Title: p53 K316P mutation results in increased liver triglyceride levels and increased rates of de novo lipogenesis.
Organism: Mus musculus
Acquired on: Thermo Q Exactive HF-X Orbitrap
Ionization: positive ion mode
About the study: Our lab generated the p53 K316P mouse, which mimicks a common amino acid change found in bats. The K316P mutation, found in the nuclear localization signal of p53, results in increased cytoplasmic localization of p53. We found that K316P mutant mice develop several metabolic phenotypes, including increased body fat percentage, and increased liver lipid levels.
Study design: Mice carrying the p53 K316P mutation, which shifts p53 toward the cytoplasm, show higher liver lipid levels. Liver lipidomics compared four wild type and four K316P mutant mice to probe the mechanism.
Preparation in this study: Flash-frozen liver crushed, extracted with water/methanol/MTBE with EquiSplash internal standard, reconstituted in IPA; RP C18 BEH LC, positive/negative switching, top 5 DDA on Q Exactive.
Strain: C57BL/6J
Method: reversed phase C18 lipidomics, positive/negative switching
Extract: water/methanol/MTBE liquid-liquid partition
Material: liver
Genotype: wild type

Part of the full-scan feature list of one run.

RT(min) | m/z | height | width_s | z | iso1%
15.82 | 931.7742 | 6.4e5 | 17 | - | -
15.85 | 591.5719 | 2.6e7 | 8 | 1 | 41
15.85 | 647.6341 | 1.9e7 | 8 | 1 | 51
15.85 | 944.9026 | 1.6e7 | 8 | 1 | 66
15.85 | 974.9116 | 1.0e7 | 11 | 1 | 66
15.85 | 948.8950 | 8.2e6 | 10 | 1 | 53
15.85 | 1000.9273 | 6.3e6 | 11 | 1 | 66
15.85 | 949.8560 | 4.7e6 | 10 | 1 | 70
15.85 | 927.8755 | 3.7e6 | 8 | 1 | 60
15.85 | 675.6293 | 3.0e6 | 10 | 1 | 47
15.85 | 939.8158 | 2.4e6 | 8 | - | -
15.85 | 1074.9292 | 1.4e6 | 5 | - | -
15.85 | 701.6451 | 1.2e6 | 10 | - | -
15.85 | 900.8775 | 9.1e5 | 8 | - | -
15.85 | 955.8522 | 9.0e5 | 39 | - | -
15.85 | 765.5774 | 7.1e5 | 106 | - | -
15.85 | 619.3111 | 5.9e5 | 8 | - | -
15.87 | 892.8705 | 2.6e7 | 8 | 1 | 66
15.87 | 897.8262 | 1.3e7 | 7 | 1 | 53
15.87 | 875.8441 | 4.2e6 | 7 | 1 | 61
15.87 | 913.8003 | 2.8e6 | 7 | 1 | 67
15.87 | 976.9661 | 2.5e6 | 7 | 1 | 65
15.87 | 962.9514 | 2.4e6 | 5 | - | -
15.87 | 1090.9559 | 2.3e6 | 7 | 1 | 79
15.87 | 650.6168 | 1.0e6 | 11 | - | -
15.87 | 703.6604 | 9.2e5 | 7 | - | -
15.89 | 565.5560 | 2.3e7 | 8 | 1 | 42
15.89 | 621.6178 | 2.1e7 | 7 | 1 | 42
15.89 | 617.5874 | 1.0e7 | 10 | 1 | 39
15.89 | 922.8793 | 4.6e6 | 12 | 1 | 52
15.89 | 1407.2375 | 2.5e6 | 8 | 1 | 103
15.89 | 1357.2214 | 2.3e6 | 8 | 1 | 85
15.89 | 549.5614 | 1.8e6 | 10 | - | -
15.89 | 887.7858 | 1.8e6 | 6 | - | -
15.89 | 848.8414 | 1.7e6 | 10 | - | -
15.89 | 1433.2523 | 1.7e6 | 12 | 1 | 94
15.89 | 677.6434 | 1.5e6 | 12 | 1 | 51
15.89 | 1032.9892 | 1.5e6 | 12 | 1 | 75
15.89 | 874.8630 | 1.4e6 | 8 | - | -
15.89 | 577.5912 | 1.2e6 | 11 | - | -
